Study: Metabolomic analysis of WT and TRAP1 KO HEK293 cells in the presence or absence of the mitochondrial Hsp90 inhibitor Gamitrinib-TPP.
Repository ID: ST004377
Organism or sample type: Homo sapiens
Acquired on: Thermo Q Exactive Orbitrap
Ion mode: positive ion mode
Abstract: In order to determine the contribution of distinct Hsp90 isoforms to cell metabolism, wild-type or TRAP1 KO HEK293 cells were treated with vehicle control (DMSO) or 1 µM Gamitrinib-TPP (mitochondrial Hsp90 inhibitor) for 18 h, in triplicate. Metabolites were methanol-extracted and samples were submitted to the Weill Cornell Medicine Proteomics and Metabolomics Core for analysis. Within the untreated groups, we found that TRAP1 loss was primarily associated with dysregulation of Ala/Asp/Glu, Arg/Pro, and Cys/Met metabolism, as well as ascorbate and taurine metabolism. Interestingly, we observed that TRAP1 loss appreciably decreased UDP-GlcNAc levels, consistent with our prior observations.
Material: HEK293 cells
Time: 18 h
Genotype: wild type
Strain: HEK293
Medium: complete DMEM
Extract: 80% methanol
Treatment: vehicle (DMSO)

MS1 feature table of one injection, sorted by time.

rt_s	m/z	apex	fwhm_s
862	278.881	4.4e4	52
862	467.997	3.9e4	16
862	360.884	3.5e4	48
862	246.922	2.3e4	28
863	164.930	1.9e5	51
863	447.039	9.3e4	13
863	349.062	6.6e4	12
863	408.161	2.7e4	16
864	183.975	1.7e5	54
864	343.054	1.7e5	16
864	631.170	6.3e4	10
864	259.092	6.2e4	14
864	382.866	3.9e4	47
864	299.085	3.6e4	14
864	287.087	2.7e4	13
864	469.021	2.0e4	14
864	360.859	1.7e4	25
867	220.925	1.1e5	31
867	236.899	2.0e4	25
867	341.918	1.9e4	54
867	454.869	1.8e4	28
868	300.892	1.2e5	48
868	158.922	8.9e4	55
868	180.904	4.2e4	29
868	326.888	2.6e4	51
868	316.866	2.5e4	29
868	284.889	2.4e4	26
868	506.814	1.8e4	25
870	322.874	3.7e4	30
870	146.165	3.1e4	37
870	405.029	3.0e4	13
870	242.907	2.8e4	25
870	298.187	1.8e4	14
871	261.952	2.6e4	34
871	307.051	2.3e4	12
871	301.043	2.0e4	13
872	285.069	2.3e5	13
872	369.250	1.3e5	25
872	357.249	3.3e4	30
872	404.865	3.0e4	30
872	355.019	2.4e4	13
872	322.909	1.6e4	24
873	382.856	1.8e4	28
876	180.894	3.0e4	21
876	398.858	2.8e4	16
876	382.883	2.3e4	31
876	284.879	2.2e4	22
877	271.054	1.4e5	14
877	164.921	1.3e5	21
877	262.897	1.0e5	22
877	420.840	2.8e4	20
877	278.871	2.7e4	16
877	199.939	2.0e4	18
879	183.965	2.4e5	17
879	318.893	6.0e4	20
879	278.910	4.5e4	17
879	212.953	3.6e4	16
879	198.943	3.1e4	16
879	240.916	2.3e4	16
879	391.002	2.3e4	11
879	304.906	2.0e4	33
879	205.947	1.9e4	20
879	284.870	1.7e4	12
880	185.128	4.8e4	21
880	192.032	4.1e4	16
880	190.972	2.6e4	12
880	179.128	1.9e4	9
880	438.842	1.8e4	13
880	168.990	1.7e4	12
881	262.888	1.7e5	13
881	158.913	6.8e4	18
881	257.932	5.4e4	14
881	278.862	4.2e4	13
881	340.874	2.2e4	21
881	252.977	2.2e4	12
881	310.921	1.7e4	11
883	137.983	4.0e4	14
883	466.014	3.4e4	20
883	382.836	1.8e4	9
884	508.963	2.0e4	26
884	133.028	1.7e4	12
885	444.032	2.1e5	17
885	224.992	3.3e4	17
887	746.857	1.9e4	17
888	524.956	9.4e4	17
888	213.098	8.5e4	21
888	264.054	6.3e4	14
888	606.084	5.8e4	14
888	259.021	5.8e4	17
888	214.091	5.2e4	21
888	566.924	3.9e4	20
888	262.051	3.6e4	22
888	294.058	3.5e4	21
888	599.979	2.6e4	17
889	523.971	1.7e5	20
889	277.032	6.7e4	21
889	564.998	5.8e4	18
889	541.982	5.4e4	17
889	648.889	5.1e4	17
889	775.212	3.9e4	17
889	519.029	2.7e4	18
889	588.906	2.6e4	20
889	990.920	1.8e4	10
889	356.076	1.7e4	18
889	508.943	1.7e4	16
891	626.903	5.0e4	20
891	299.014	4.1e4	20
891	563.949	3.9e4	17
891	544.914	3.9e4	18
891	724.879	2.6e4	17
891	223.058	2.1e4	55
891	338.030	2.1e4	17
892	528.941	2.2e5	20
892	522.932	5.1e4	20
892	604.921	4.7e4	18
892	550.922	3.4e4	17
892	569.954	3.0e4	18
892	621.947	2.6e4	20
892	97.028	1.7e4	21
892	585.931	1.7e4	12
893	561.969	3.2e4	20
893	702.898	1.7e4	18
893	213.160	1.7e4	368
896	439.156	4.3e4	16
904	310.009	9.1e4	14
904	505.960	7.4e4	17
904	546.988	6.1e4	17
904	314.964	3.1e4	17
905	505.974	2.3e5	18
905	527.958	6.4e4	20
905	501.018	3.8e4	18
905	292.982	2.8e4	14
905	549.940	1.8e4	17
905	176.995	1.8e4	18
905	625.919	1.7e4	21
906	425.140	1.1e5	16
906	522.988	4.7e4	21
906	365.049	3.1e4	16
906	543.959	2.1e4	17
906	527.941	1.7e4	16
908	243.158	4.0e4	28
908	603.936	3.6e4	14
908	565.941	2.6e4	20
908	227.223	1.6e4	55
910	447.122	2.1e4	14
912	297.057	4.5e4	20
912	354.007	1.9e4	24
913	316.051	8.5e4	22
913	341.003	5.4e4	54
913	252.972	3.5e4	22
913	297.007	2.1e4	18
914	236.998	2.4e5	24
914	215.016	1.6e5	18
914	223.083	9.8e4	22
914	411.125	4.3e4	14
914	356.957	3.0e4	29
914	258.980	2.5e4	22
914	275.025	2.1e4	20
914	334.975	2.0e4	22
914	420.938	1.8e4	26
915	112.051	1.1e5	35
917	117.074	2.1e4	38
918	115.087	1.1e5	35
918	384.967	5.5e4	38
921	306.075	3.5e4	20
922	139.075	1.7e4	383
925	189.135	5.0e4	26
925	406.949	1.8e4	37
925	157.080	1.7e4	126
926	440.824	1.9e4	76
927	382.866	2.7e4	88
929	162.132	1.8e4	24
930	240.925	1.0e5	85
930	404.865	3.8e4	71
930	484.831	2.3e4	75
930	360.884	2.0e4	79
930	420.851	1.9e4	71
930	506.814	1.8e4	62
931	380.859	4.5e4	74
933	161.129	2.2e5	32
933	158.922	9.1e4	247
933	251.160	2.3e4	29
934	278.881	3.8e4	91
934	322.874	3.1e4	87
935	300.892	1.1e5	88
935	446.084	4.2e4	17
935	316.866	2.3e4	80
935	360.858	1.9e4	83
936	424.102	1.6e5	14
936	306.093	1.4e5	13
936	328.075	1.4e5	13
936	263.087	2.0e4	16
938	344.049	2.3e4	13
938	341.918	2.3e4	66
939	262.907	1.8e5	92
940	183.975	1.9e5	91
940	340.884	6.2e4	79
940	326.888	3.3e4	85
940	193.002	2.7e4	320
942	163.108	1.8e4	71
943	362.985	4.3e4	55
944	287.948	1.9e4	85
947	358.030	5.8e4	26
947	322.993	2.5e4	24
948	307.059	1.8e4	14
950	541.024	4.0e4	16
951	567.963	7.6e4	21
951	581.004	3.6e4	20
951	585.960	3.0e4	20
951	586.994	2.9e4	18
951	152.056	2.4e4	24
952	545.981	1.9e5	20
952	563.978	9.1e4	20
952	643.943	3.3e4	20
952	562.994	3.0e4	21
952	665.925	2.9e4	18
952	589.944	1.9e4	20
956	487.213	2.4e4	25
959	143.107	1.6e4	377
961	246.181	3.7e4	26
961	325.161	1.9e4	29
963	237.144	2.3e4	38
963	106.046	2.0e4	369
964	144.102	3.6e4	429
965	284.889	2.6e4	70
967	366.881	2.1e4	92
967	259.961	2.1e4	70
968	625.006	3.7e4	13
968	113.046	2.0e4	78
969	598.068	1.4e5	14
969	603.024	6.8e4	14
969	142.123	5.5e4	435
969	405.009	4.6e4	13
971	422.036	3.7e4	14
971	272.020	3.4e4	28
973	250.038	1.9e5	26
975	127.112	2.1e4	393
979	147.106	6.8e4	11
979	294.002	2.5e4	22
979	130.081	2.0e4	9
981	147.102	1.8e4	16
983	102.091	1.0e5	212
983	409.012	2.3e4	28
983	431.012	2.3e4	30
983	481.016	2.1e4	34
983	483.005	1.9e4	30
983	147.125	1.7e4	12
984	84.081	2.0e5	38
984	136.112	4.7e4	430
984	387.030	4.6e4	28
984	389.013	2.1e4	30
985	129.102	2.3e5	26
985	103.087	1.6e5	359
985	148.110	1.2e5	24
985	289.053	1.1e5	28
985	158.165	9.3e4	228
985	112.076	4.0e4	432
985	446.997	2.9e4	26
985	358.200	2.9e4	24
985	143.082	2.7e4	387
985	293.218	1.7e4	18
985	365.036	1.7e4	30
987	311.035	7.5e4	33
987	345.049	3.2e4	28
987	367.031	3.0e4	29
987	363.046	2.6e4	32
987	99.092	2.5e4	29
988	146.165	1.6e5	172
988	147.119	8.9e4	25
988	147.107	8.7e4	24
988	207.051	2.7e4	28
989	229.103	2.1e4	32
990	147.118	7.5e4	24
990	267.071	5.2e4	29
990	425.015	3.2e4	33
990	359.164	3.2e4	22
990	130.091	2.6e4	22
990	147.104	2.5e4	33
990	149.120	2.3e4	25
990	107.070	1.6e4	320
992	273.080	3.3e4	30
992	141.091	2.1e4	391
993	151.097	6.5e4	436
993	327.080	3.9e4	32
993	231.069	3.4e4	32
994	133.105	2.1e4	214
996	180.102	2.5e4	429
1005	159.065	2.2e4	272
1006	150.091	4.9e4	435
1009	135.102	4.4e4	393
1009	157.108	2.1e4	34
1010	130.123	2.4e4	386
1010	149.023	1.9e4	178
1011	175.111	1.7e5	9
1011	175.108	6.9e4	23
1011	175.103	2.3e4	29
1013	175.105	3.2e4	22
1014	213.075	2.5e4	27
1014	152.128	2.1e4	267
1014	177.126	2.0e4	35
1014	157.086	1.9e4	168
1015	175.127	2.1e5	29
1015	175.113	1.8e5	19
1017	327.008	4.9e4	280
1017	475.053	4.6e4	16
1017	116.118	3.2e4	324
1017	175.097	2.8e4	8
1017	395.037	1.8e4	26
1017	334.961	1.7e4	33
1018	236.899	3.3e4	234
1018	339.041	2.1e4	25
1019	158.092	2.2e5	29
1019	242.907	5.0e4	154
1019	253.096	2.4e4	19
1019	155.082	2.3e4	230
1019	186.912	2.0e4	212
1019	235.057	1.7e4	23
1020	317.060	5.6e4	27
1020	179.090	2.4e4	26
1020	390.348	2.0e4	373
1020	153.102	1.9e4	381
1020	118.123	1.7e4	319
1020	115.075	1.7e4	319
1022	219.083	1.5e5	26
1022	70.065	5.6e4	38
1022	157.097	2.3e4	358
1023	175.111	2.0e5	27
1023	175.125	1.7e5	21
1023	295.078	7.7e4	27
1023	173.104	2.4e4	30
1023	116.143	1.8e4	315
1023	166.055	1.8e4	292
1024	259.075	2.0e4	26
1026	127.098	8.8e4	29
1026	355.086	2.3e4	30
1026	174.088	2.2e4	61
1026	129.113	1.9e4	26
1026	129.127	1.7e4	226
1027	112.087	4.8e4	39
1027	198.209	4.5e4	7
1027	175.139	2.2e4	34
1027	146.093	2.2e4	29
1028	175.129	1.3e5	22
1028	175.131	6.0e4	33
1030	180.904	5.9e4	243
1030	128.082	2.2e4	117
1031	96.056	2.9e4	392
1031	175.134	2.1e4	9
1032	220.925	1.8e5	241
1034	124.938	1.8e4	242
1035	133.086	2.4e4	433
1047	687.111	3.3e4	10
1047	125.107	3.3e4	430
1047	410.005	2.8e4	18
1048	189.135	2.3e5	26
1048	360.033	2.1e5	14
1048	304.066	1.1e5	16
1048	388.023	8.8e4	17
1048	665.128	6.3e4	12
1048	194.045	3.9e4	14
1048	276.071	3.8e4	17
1048	258.061	2.3e4	13
1048	403.997	1.9e4	16
1049	464.018	8.8e4	18
1049	339.103	4.2e4	16
1049	382.014	3.7e4	17
1049	286.056	2.3e4	16
1049	549.981	2.3e4	18
1049	541.996	2.3e4	18
1049	212.055	2.1e4	16
1049	527.999	1.8e4	14
1049	406.056	1.6e4	14
1051	486.001	3.1e4	18
1051	581.975	2.1e4	16
1051	464.004	2.0e4	18
1053	129.054	1.7e4	372
1061	153.066	1.7e4	134
1064	261.952	5.0e4	146
1065	136.089	3.2e4	393
1068	222.005	3.5e4	147
1070	246.922	4.6e4	150
1073	88.076	1.3e5	439
1076	298.903	4.1e4	87
1076	380.894	1.8e4	87
1080	159.113	4.3e4	427
1081	320.218	2.5e4	59
1082	355.944	2.6e4	91
1084	392.287	3.1e4	407
1084	324.899	2.4e4	90
1085	287.948	2.2e4	87
1086	172.097	2.4e4	329
1086	532.847	2.0e4	86
1086	243.983	1.9e4	226
1086	131.118	1.8e4	388
1089	337.934	1.7e4	154
1089	418.862	1.7e4	85
1093	320.884	1.9e4	91
1094	139.087	3.8e4	439
1094	103.131	2.5e4	298
1095	158.096	5.7e4	441
